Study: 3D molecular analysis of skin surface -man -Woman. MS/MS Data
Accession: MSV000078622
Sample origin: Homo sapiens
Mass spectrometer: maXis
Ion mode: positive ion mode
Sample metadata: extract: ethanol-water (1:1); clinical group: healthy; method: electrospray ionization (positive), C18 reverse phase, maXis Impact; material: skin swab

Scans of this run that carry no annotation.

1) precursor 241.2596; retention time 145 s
* 102.9365 356
* 105.0672 563
* 108.0723 482
* 132.1034 999
* 137.0973 425
* 141.0772 436
* 143.1028 471
* 144.1186 138
* 149.0499 482
* 152.1019 631
* 161.0445 448
* 163.0278 344
* 163.0710 436
* 164.0762 321
* 167.1105 655
* 187.0871 115
* 187.1633 413
* 191.1231 563
* 193.0453 505
* 197.1268 505
* 198.1910 413
* 203.1208 333
* 207.0990 517
* 219.1856 390
* 222.0702 528
* 232.1330 310
* 239.0844 551
* 239.1183 425
* 239.1429 413

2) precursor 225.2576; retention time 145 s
* 113.9631 819
* 121.0982 319
* 123.1123 298
* 125.0561 510
* 125.0717 489
* 129.0867 436
* 131.0770 308
* 136.0462 414
* 137.0577 436
* 140.1287 521
* 145.0565 468
* 145.1092 457
* 151.0388 457
* 151.1513 510
* 152.1486 542
* 155.0712 999
* 158.9906 351
* 159.0458 659
* 167.0667 319
* 178.1231 648
* 179.0432 648
* 179.1923 170
* 181.0269 521
* 181.0499 468
* 181.1286 457
* 183.9271 425
* 188.0518 436
* 189.1257 500
* 199.1193 298
* 207.0990 489
* 207.1319 935
* 208.0909 468
* 208.1427 521
* 209.0882 393
* 209.1313 414
* 210.0820 510

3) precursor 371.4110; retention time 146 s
* 109.0651 890
* 112.0485 718
* 114.1009 484
* 123.0788 375
* 126.1261 609
* 131.0676 484
* 133.0844 718
* 134.0826 764
* 147.1124 624
* 149.0543 640
* 155.1201 733
* 177.1119 780
* 190.1226 531
* 196.1313 718
* 199.1441 609
* 205.0247 468
* 219.0642 702
* 249.0464 999
* 261.1188 312
* 264.0595 656
* 273.0230 921
* 279.1062 468
* 283.1732 562
* 309.1511 609
* 310.9977 796
* 323.2719 390
* 326.1763 546
* 327.1905 484
* 338.2055 874
* 339.0770 687
* 353.0425 609
* 353.2108 546
* 363.7063 515
* 369.0767 343
* 369.2181 780
* 369.2449 577

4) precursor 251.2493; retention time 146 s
* 82.0713 473
* 117.0658 753
* 120.0796 649
* 127.0373 683
* 134.8810 631
* 141.0674 631
* 149.0519 771
* 157.0641 999
* 167.0097 508
* 177.0858 526
* 188.0350 473
* 208.1334 631
* 215.1355 981
* 225.0209 981
* 229.0655 841
* 230.0724 806
* 232.0809 683
* 233.1127 841
* 249.2066 911

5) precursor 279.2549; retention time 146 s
* 97.0630 474
* 125.0224 666
* 134.0757 128
* 140.9752 448
* 175.0738 589
* 177.1149 410
* 191.9956 371
* 203.1911 563
* 213.0683 730
* 221.0774 512
* 222.0755 615
* 222.1082 410
* 237.8209 679
* 242.1952 115
* 243.1199 999
* 265.1794 487
* 269.0984 563
* 273.0987 333
* 277.1086 563
* 277.1550 448

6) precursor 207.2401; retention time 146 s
* 114.9697 605
* 125.9832 575
* 127.8302 454
* 131.0698 590
* 132.8527 999
* 151.0335 620
* 165.0739 515
* 171.1026 515
* 175.0817 575
* 184.9968 741
* 187.1193 939
* 188.0432 530
* 189.1252 590
* 189.1444 757
* 191.1391 757
* 200.1337 818

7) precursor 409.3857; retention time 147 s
* 95.9956 527
* 136.0784 471
* 151.8269 680
* 175.1187 485
* 183.0669 721
* 184.0995 735
* 193.0421 569
* 200.1057 999
* 208.1163 541
* 215.0773 555
* 215.1940 569
* 225.0687 721
* 229.1198 541
* 232.1053 610
* 245.0464 513
* 250.0713 624
* 253.1012 513
* 254.0613 541
* 257.0801 458
* 259.0780 790
* 261.1335 500
* 268.0713 680
* 279.1629 444
* 317.0344 652
* 321.1754 471
* 321.2003 638
* 338.0996 485
* 339.0113 610
* 346.8636 790
* 347.0934 555
* 348.6670 749
* 349.1799 583
* 364.1165 541
* 364.2266 555
* 398.3717 555
* 407.1829 485

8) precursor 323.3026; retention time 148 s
* 120.0797 269
* 157.1291 714
* 158.9729 888
* 166.1341 143
* 188.1197 634
* 196.1036 587
* 199.0543 539
* 202.0696 666
* 213.1353 507
* 220.2262 650
* 228.9692 412
* 229.9579 333
* 242.9236 523
* 243.1314 793
* 243.2338 745
* 246.0192 190
* 247.2348 793
* 257.7313 444
* 263.0969 571
* 265.1115 650
* 266.1850 920
* 274.1290 603
* 275.8019 888
* 279.0565 587
* 283.1701 412
* 285.2716 745
* 287.0945 603
* 287.1822 190
* 289.1244 428
* 305.1444 476
* 306.2124 539
* 307.1219 666
* 307.1498 999
* 319.1957 476
* 321.0435 396

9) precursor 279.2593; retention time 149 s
* 110.0712 235
* 115.0531 318
* 120.0800 999
* 129.1046 303
* 133.0938 379
* 133.9998 348
* 137.9652 303
* 139.0353 265
* 149.0278 318
* 158.0584 272
* 158.9904 356
* 163.9740 295
* 169.0863 257
* 186.0622 288
* 196.9126 340
* 203.1006 242
* 208.9727 288
* 209.0763 363
* 217.1191 318
* 219.0674 250
* 221.0746 394
* 225.1435 227
* 229.0687 416
* 231.0849 280
* 232.0508 325
* 233.1676 379
* 236.0508 227
* 241.1097 242
* 243.9886 272
* 246.7408 409
* 254.1661 386
* 262.1071 272
* 263.2359 340
* 264.1245 340
* 265.1570 280
* 277.1023 310

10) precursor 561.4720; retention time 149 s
* 158.0959 500
* 184.1320 488
* 206.1033 386
* 210.0845 522
* 227.9227 454
* 230.1029 500
* 232.0993 693
* 265.1538 409
* 279.1797 465
* 280.1214 511
* 282.1398 522
* 285.1190 511
* 286.1245 602
* 292.9605 511
* 307.1534 999
* 309.1339 409
* 317.0877 431
* 319.1106 465
* 327.1153 488
* 335.1827 443
* 352.0827 511
* 353.7237 613
* 373.1787 545
* 378.1577 454
* 379.1335 397
* 390.6808 511
* 397.1893 431
* 402.1778 488
* 425.1426 465
* 444.8586 670
* 448.0876 420
* 465.6911 579
* 467.6942 545
* 492.1956 409
* 500.1383 409
* 536.2476 409

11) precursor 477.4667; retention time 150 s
* 116.0304 468
* 120.0077 555
* 123.0391 505
* 125.9117 542
* 148.0624 691
* 151.0554 715
* 158.0932 518
* 159.0855 715
* 170.8215 357
* 184.1101 542
* 186.1217 999
* 193.9970 740
* 197.1274 357
* 201.1540 555
* 203.9718 370
* 211.0920 567
* 228.0937 629
* 230.1418 468
* 239.0714 481
* 267.1602 382
* 268.9254 382
* 275.1478 678
* 293.0998 370
* 295.1541 444
* 296.1292 740
* 366.1580 345
* 368.0796 617
* 378.0644 395
* 394.1372 419
* 407.6950 715
* 422.9949 567
* 449.1618 555
* 457.2059 432
* 457.2441 357
* 475.2113 666
* 475.2807 419

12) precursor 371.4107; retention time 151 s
* 116.0710 231
* 131.0664 231
* 133.0855 533
* 146.1003 258
* 155.0382 222
* 169.0938 342
* 170.0940 231
* 176.1125 204
* 177.1111 999
* 178.1146 524
* 181.8705 213
* 183.1070 231
* 193.0861 271
* 195.0987 204
* 197.0407 218
* 197.1077 209
* 221.1380 377
* 227.1649 235
* 239.1543 204
* 258.0058 204
* 261.1636 227
* 261.8329 213
* 262.1163 222
* 265.1667 204
* 283.1649 209
* 303.0758 240
* 309.1503 218
* 311.2044 227
* 319.1846 222
* 323.1464 213
* 326.1832 231
* 327.2036 391
* 328.2204 240
* 348.9713 249
* 361.1717 280
* 369.1881 355

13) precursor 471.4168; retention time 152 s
* 97.0668 353
* 109.8498 293
* 110.0784 419
* 112.9876 266
* 140.9869 266
* 161.0628 419
* 184.9831 306
* 215.1353 300
* 224.0963 333
* 241.0660 293
* 249.1592 320
* 265.1403 353
* 269.3201 313
* 283.1140 326
* 283.1508 999
* 287.1156 266
* 289.1138 266
* 305.1613 300
* 307.0203 359
* 307.1075 280
* 330.1447 380
* 331.1180 320
* 342.1910 286
* 360.1589 346
* 370.1284 380
* 389.1712 300
* 408.0966 280
* 411.2270 260
* 414.9547 286
* 439.8357 260
* 442.2929 313
* 455.2630 506
* 456.2530 553
* 468.0032 340
* 468.2429 393
* 469.2419 260

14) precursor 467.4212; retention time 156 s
* 122.0256 483
* 123.0410 822
* 141.0977 564
* 145.0677 709
* 147.0444 789
* 154.8076 838
* 166.0490 580
* 207.0664 580
* 242.1141 902
* 243.0593 661
* 246.1090 709
* 247.0995 999
* 265.1464 854
* 268.8138 532
* 279.1421 628
* 281.1357 967
* 301.1213 644
* 314.1067 628
* 315.1443 709
* 317.0689 596
* 319.1308 596
* 346.0589 580
* 374.2237 628
* 378.0094 435
* 383.0399 516
* 383.2151 500
* 385.1770 628
* 409.1699 467
* 428.1497 516
* 431.2556 532
* 435.2109 854
* 448.1535 725
* 463.7334 773
* 465.1888 596
* 465.3074 741
* 465.7238 580

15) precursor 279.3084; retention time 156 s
* 97.1000 368
* 116.0580 877
* 120.0794 999
* 128.9256 316
* 149.0272 999
* 150.9646 789
* 159.0576 579
* 166.0797 719
* 171.9308 806
* 187.0780 841
* 192.1993 859
* 198.0220 649
* 205.0926 649
* 244.9273 526
* 250.0926 771
* 261.1310 509
* 265.1399 684
* 267.0648 526

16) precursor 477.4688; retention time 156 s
* 115.0399 999
* 129.1005 780
* 133.0471 890
* 137.0570 765
* 149.0612 733
* 172.1135 780
* 174.7839 640
* 184.0827 749
* 185.0559 905
* 207.0292 702
* 209.1216 655
* 210.1184 968
* 217.0685 921
* 240.1243 624
* 241.0718 624
* 245.7970 780
* 251.1163 624
* 251.1478 671
* 263.1317 780
* 265.1172 687
* 268.1910 687
* 279.1122 640
* 298.1869 827
* 308.1191 640
* 329.1723 702
* 347.0808 624
* 356.9632 593
* 359.9092 780
* 377.2129 858
* 386.4707 702
* 430.9932 702
* 449.9455 640
* 451.1795 609
* 452.1684 655
* 468.2522 655
* 475.2580 905

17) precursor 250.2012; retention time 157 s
* 95.9389 616
* 108.0801 832
* 109.1106 999
* 120.0184 716
* 128.9844 699
* 130.0669 816
* 145.0607 250
* 167.0403 649
* 192.9892 932
* 193.0417 716
* 207.0493 516
* 209.0584 200
* 215.1264 683
* 232.0683 816
* 232.1017 932
* 248.0984 733

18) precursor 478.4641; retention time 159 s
* 94.0404 197
* 95.0426 214
* 102.0538 193
* 107.0483 219
* 108.0522 210
* 110.0626 189
* 115.0379 210
* 119.0504 253
* 131.0925 232
* 133.0467 240
* 134.0502 206
* 135.1143 240
* 137.0592 536
* 145.0464 189
* 149.0954 189
* 150.0724 227
* 150.1030 201
* 157.0615 193
* 168.0603 201
* 176.0913 189
* 191.0921 189
* 221.0801 240
* 233.1215 206
* 237.1001 206
* 250.0834 249
* 250.8644 240
* 259.0800 227
* 263.1114 304
* 289.0326 266
* 295.0971 236
* 297.1124 201
* 301.1079 201
* 309.1187 193
* 315.1177 999
* 329.1598 339
* 434.1121 253

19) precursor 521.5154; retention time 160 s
* 81.9901 810
* 97.0256 581
* 129.1000 716
* 136.0805 662
* 157.0464 581
* 165.0506 716
* 172.1293 635
* 176.1229 621
* 180.0716 581
* 191.1058 716
* 213.1090 662
* 244.9991 702
* 246.1467 608
* 257.1178 689
* 265.1045 635
* 267.1527 621
* 293.1436 581
* 296.1048 689
* 298.1250 635
* 341.1829 621
* 357.0424 594
* 359.1721 756
* 361.1222 756
* 369.1028 594
* 389.1984 689
* 399.1059 594
* 409.7138 635
* 444.3958 621
* 447.6737 716
* 452.7740 999
* 471.7208 716
* 501.2747 635
* 512.9449 756
* 517.2487 797
* 518.9064 945
* 518.9517 689

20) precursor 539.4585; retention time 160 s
* 115.0506 447
* 120.0816 593
* 136.0781 447
* 140.0457 427
* 151.0405 437
* 157.0938 437
* 162.0707 447
* 167.0840 416
* 169.1014 458
* 175.0373 437
* 181.0444 468
* 186.1974 531
* 215.1381 541
* 219.0874 999
* 246.0905 479
* 252.1234 416
* 257.0412 447
* 279.0958 593
* 281.1273 396
* 285.0409 437
* 293.2117 437
* 316.1486 416
* 326.1003 531
* 332.1142 458
* 342.2054 406
* 346.1072 520
* 384.1236 614
* 403.0990 396
* 407.1156 500
* 426.1390 614
* 488.1545 479
* 494.1253 437
* 501.2278 552
* 528.0297 625
* 532.9106 500
* 535.0395 666

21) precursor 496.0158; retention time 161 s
* 96.0637 418
* 115.0570 328
* 137.0573 385
* 147.0373 352
* 151.1237 434
* 205.7972 434
* 211.0744 336
* 256.0182 426
* 257.1337 377
* 271.0959 999
* 271.1320 401
* 272.0896 393
* 273.1114 344
* 285.1686 328
* 286.1439 377
* 287.1469 336
* 297.1363 401
* 301.2182 442
* 303.1172 426
* 322.0989 369
* 361.1903 409
* 385.4077 451
* 408.9006 360
* 431.8305 336
* 434.4146 336
* 434.7298 369
* 443.2452 778
* 492.3311 491
* 492.4945 459
* 492.6888 426
* 492.7727 516
* 493.3211 385
* 493.3958 548
* 493.6743 385
* 493.7450 434
* 494.2019 581

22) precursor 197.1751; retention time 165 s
* 110.0337 745
* 128.9465 745
* 149.0959 626
* 155.9691 796
* 163.0708 643
* 175.0399 999
* 182.0562 677

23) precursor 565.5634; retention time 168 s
* 151.0381 230
* 185.0861 230
* 189.0857 273
* 189.1252 256
* 197.0520 224
* 197.0772 230
* 206.1145 224
* 219.1084 353
* 219.1319 235
* 223.1503 299
* 249.1139 230
* 267.1554 369
* 269.1343 230
* 281.1348 230
* 316.7048 315
* 319.1209 278
* 323.1395 230
* 325.1422 235
* 327.1401 251
* 337.0611 256
* 363.0990 240
* 442.2306 256
* 468.9037 288
* 483.6988 273
* 489.2638 246
* 505.1118 230
* 506.3200 251
* 510.2556 256
* 513.7212 278
* 527.2490 294
* 551.1776 235
* 552.3087 246
* 561.0315 246
* 562.3274 304
* 563.1383 999
* 563.2023 588

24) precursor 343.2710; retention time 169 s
* 94.0424 423
* 103.0735 413
* 133.0546 624
* 155.0681 442
* 162.0203 480
* 163.0807 442
* 163.0985 365
* 166.9943 413
* 181.0446 701
* 182.0533 538
* 185.1608 365
* 202.0921 384
* 204.9506 423
* 211.0776 509
* 211.1470 375
* 212.0530 375
* 213.1587 980
* 233.0762 547
* 247.1627 346
* 253.0377 442
* 255.1025 394
* 257.0672 423
* 263.1097 403
* 263.9593 471
* 272.1295 509
* 282.0092 394
* 291.1137 355
* 295.0927 519
* 309.1161 403
* 311.1205 519
* 325.0871 384
* 327.1401 423
* 328.1162 461
* 341.1607 432
* 341.2007 999
* 341.2636 365

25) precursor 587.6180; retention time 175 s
* 116.0561 166
* 120.0839 166
* 121.9665 151
* 135.0797 225
* 135.8973 206
* 157.1539 159
* 175.8539 151
* 212.1195 159
* 215.1384 184
* 216.0967 162
* 250.0836 162
* 256.1395 147
* 259.0457 155
* 291.1170 251
* 299.1810 243
* 305.1840 155
* 307.1455 188
* 313.0783 155
* 319.1065 177
* 321.1252 251
* 325.2066 170
* 344.2370 151
* 405.1235 166
* 405.2397 177
* 411.2260 162
* 420.9265 188
* 425.8315 162
* 456.2531 170
* 473.6595 206
* 519.6279 166
* 529.3022 159
* 532.3142 155
* 549.5341 184
* 579.2756 155
* 585.2830 999
* 585.3334 184

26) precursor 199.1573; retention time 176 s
* 82.0083 268
* 101.0574 305
* 125.0273 238
* 137.0202 79
* 137.0574 286
* 140.0465 676
* 141.8816 134
* 142.0357 140
* 152.9076 262
* 154.0070 244
* 154.0341 250
* 155.0689 999
* 155.1053 104
* 156.0758 195
* 156.1094 238
* 156.9645 207
* 158.9577 231
* 164.0198 347
* 165.0510 219
* 173.1075 219
* 177.0197 238
* 179.0668 244
* 179.1033 451
* 181.0533 165
* 181.0961 55
* 197.0829 280
* 197.1192 244

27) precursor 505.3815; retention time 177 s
* 115.0723 349
* 117.0660 398
* 137.1067 520
* 144.1495 333
* 162.0231 333
* 167.0699 406
* 177.0596 382
* 181.0454 406
* 191.1437 341
* 203.0326 406
* 203.1461 309
* 209.1522 999
* 213.1965 333
* 237.1498 333
* 244.7913 366
* 257.1378 325
* 262.9520 309
* 266.1464 471
* 281.0515 325
* 281.1682 382
* 283.1503 374
* 297.1579 333
* 311.1301 423
* 339.2021 374
* 341.1366 374
* 343.0979 309
* 343.1389 325
* 370.0604 333
* 406.0982 317
* 415.1219 423
* 418.2048 317
* 426.1281 423
* 456.1776 366
* 463.2984 349
* 502.6114 503
* 503.1856 430

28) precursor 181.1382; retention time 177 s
* 93.0015 418
* 118.0541 435
* 121.0630 179
* 123.0112 359
* 123.1121 137
* 141.9599 999
* 142.0216 239
* 165.0895 359
* 171.0664 350

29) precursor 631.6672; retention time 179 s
* 79.8887 490
* 131.0882 424
* 137.0645 443
* 153.1095 518
* 174.0644 518
* 177.1125 415
* 181.0538 424
* 183.0454 434
* 200.0607 405
* 205.0477 443
* 231.0970 462
* 239.1425 490
* 253.1393 396
* 259.1165 405
* 261.1384 509
* 305.1698 443
* 309.3299 613
* 312.0903 556
* 335.0694 452
* 349.2136 462
* 351.1709 462
* 369.2317 547
* 374.0980 462
* 423.1059 415
* 438.2397 405
* 444.1831 509
* 446.2320 490
* 491.1455 547
* 499.6534 424
* 533.1234 396
* 547.1586 462
* 571.3253 434
* 618.3372 434
* 629.3160 999
* 629.9697 405
* 631.6689 434

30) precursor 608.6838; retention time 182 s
* 129.8904 248
* 137.0622 239
* 150.1010 229
* 151.0337 214
* 177.1109 375
* 181.0606 253
* 191.0101 244
* 219.1205 263
* 225.0779 253
* 261.1513 258
* 265.1312 224
* 266.1593 219
* 267.1601 224
* 310.1810 239
* 325.2000 375
* 332.0898 214
* 349.2361 229
* 357.1677 258
* 365.1237 224
* 441.2066 224
* 452.9236 278
* 453.6820 219
* 454.1294 292
* 458.0920 244
* 471.2514 234
* 506.9254 214
* 507.2659 268
* 519.0984 229
* 563.1850 224
* 579.7031 283
* 591.3615 999
* 594.3638 214
* 599.8436 219
* 606.7300 351
* 606.9211 224
* 607.0682 273

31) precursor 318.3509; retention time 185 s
* 124.0795 173
* 133.0859 507
* 148.1142 158
* 155.0961 384
* 168.9916 207
* 177.1097 999
* 195.1224 234
* 199.1216 204
* 207.0912 192
* 211.2178 169
* 217.0148 184
* 219.1253 196
* 221.1360 465
* 222.1393 211
* 227.1645 215
* 228.1644 158
* 243.0492 188
* 243.1516 165
* 243.9900 169
* 249.0355 265
* 255.0883 204
* 265.1629 192
* 266.1153 196
* 266.1626 154
* 267.1583 177
* 273.1465 184
* 285.0635 192
* 293.0984 188
* 296.1838 181
* 297.0942 192
* 298.0931 173
* 301.0826 165
* 301.1793 192
* 302.1574 177
* 309.1960 154
* 316.3140 181

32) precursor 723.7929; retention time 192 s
* 104.1272 552
* 110.0716 517
* 143.1150 588
* 152.0728 540
* 153.0486 517
* 175.8074 599
* 181.0541 611
* 232.0699 881
* 237.0341 599
* 255.1387 529
* 256.1250 576
* 259.1432 564
* 265.1785 611
* 309.1894 999
* 343.0954 611
* 344.1097 540
* 349.1671 517
* 353.1924 835
* 361.1927 564
* 366.0038 588
* 369.2047 576
* 393.1996 623
* 423.2918 552
* 427.1941 564
* 439.1917 529
* 446.1918 564
* 447.3526 552
* 449.2148 517
* 459.2843 529
* 486.1463 564
* 498.2064 599
* 498.6595 599
* 523.9579 623
* 536.1483 517
* 667.1640 599
* 721.8742 611

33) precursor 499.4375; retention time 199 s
* 93.0670 373
* 120.0671 550
* 132.0609 474
* 153.0534 373
* 154.9473 449
* 169.1309 406
* 171.0981 356
* 192.0764 356
* 224.0945 406
* 225.0307 415
* 235.0773 390
* 248.0906 406
* 253.0578 356
* 257.1831 339
* 286.0715 322
* 328.1716 415
* 330.0885 322
* 333.1286 508
* 359.0363 423
* 378.0506 432
* 378.1434 415
* 385.2576 356
* 401.1143 390
* 401.2099 440
* 413.1307 381
* 422.1255 347
* 432.1267 330
* 458.2466 483
* 470.2036 381
* 470.8510 525
* 478.2284 432
* 478.7137 440
* 481.2357 356
* 482.1703 390
* 494.2786 364
* 497.2337 999

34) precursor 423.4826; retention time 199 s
* 96.9105 111
* 122.0594 124
* 133.0853 187
* 163.0726 104
* 181.0566 117
* 210.1154 119
* 222.0769 109
* 232.0970 107
* 233.0876 121
* 240.1104 113
* 255.1417 107
* 276.1500 194
* 281.1356 130
* 282.1507 128
* 295.6924 128
* 351.6956 113
* 358.1884 117
* 362.2347 111
* 363.2222 117
* 378.1318 109
* 379.1618 117
* 390.1512 113
* 395.7335 132
* 405.2175 128
* 405.6663 117
* 405.8587 117
* 406.2492 283
* 406.7521 175
* 414.7545 558
* 415.2664 294
* 417.2365 999
* 417.4859 124
* 417.7382 228
* 418.2476 224
* 418.3596 138
* 421.1954 138

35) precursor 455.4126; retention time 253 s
* 97.9437 108
* 111.0823 139
* 125.0634 101
* 133.0839 103
* 146.0676 141
* 166.0887 108
* 173.0743 121
* 177.1185 299
* 190.1209 148
* 210.1201 103
* 219.1125 130
* 226.0800 121
* 231.0829 128
* 236.1191 110
* 254.1418 103
* 263.1337 121
* 281.9539 101
* 287.1432 103
* 289.7386 103
* 321.1210 99
* 346.4244 157
* 365.1860 101
* 380.8108 141
* 381.2031 164
* 395.2028 101
* 403.2058 112
* 409.9342 121
* 419.1388 103
* 422.2078 103
* 437.2946 112
* 445.9062 137
* 453.2082 999
* 453.2671 110

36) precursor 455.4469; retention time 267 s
* 102.0660 999
* 107.0490 217
* 109.0636 559
* 109.0989 259
* 119.0859 289
* 124.0793 259
* 133.0830 626
* 144.0760 271
* 146.0917 229
* 155.1152 403
* 173.0926 373
* 177.1159 277
* 185.1305 253
* 195.1249 259
* 198.1132 283
* 199.1227 295
* 225.1505 277
* 229.0848 229
* 234.1450 301
* 242.0851 343
* 258.0937 247
* 267.1579 289
* 269.0966 229
* 281.1893 229
* 293.1423 265
* 293.7695 331
* 299.3549 373
* 309.1668 313
* 348.1190 295
* 363.0028 229
* 365.0948 283
* 409.1852 241
* 426.1339 331
* 427.2190 271
* 453.2088 241
* 453.2645 253

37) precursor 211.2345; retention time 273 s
* 109.1073 474
* 129.0758 762
* 157.0999 762
* 166.1016 999
* 167.0647 525
* 175.1090 542
* 185.1007 745
* 193.1233 829
* 195.1639 305

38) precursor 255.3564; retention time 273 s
* 112.0281 91
* 122.1035 307
* 159.1166 238
* 163.1096 286
* 163.1477 154
* 165.1566 98
* 191.1033 293
* 191.1375 342
* 194.1256 475
* 197.9088 286
* 199.0582 196
* 209.1156 999
* 210.1259 328
* 215.9518 217
* 217.0937 286
* 219.2139 391
* 234.2364 251
* 245.0414 98
* 253.1357 300

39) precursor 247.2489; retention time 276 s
* 106.0694 568
* 108.9910 912
* 116.1040 465
* 131.0844 775
* 133.0624 775
* 151.0540 706
* 152.0584 999
* 153.1325 809
* 176.0637 775
* 176.0822 465
* 204.9976 757
* 225.0403 620
* 229.2146 293
* 245.1320 207

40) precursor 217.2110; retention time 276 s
* 95.0802 736
* 107.0800 877
* 166.1197 175
* 181.0784 999
* 192.0879 806
* 198.1190 771
* 201.0058 666
* 206.0702 456
* 211.0038 666
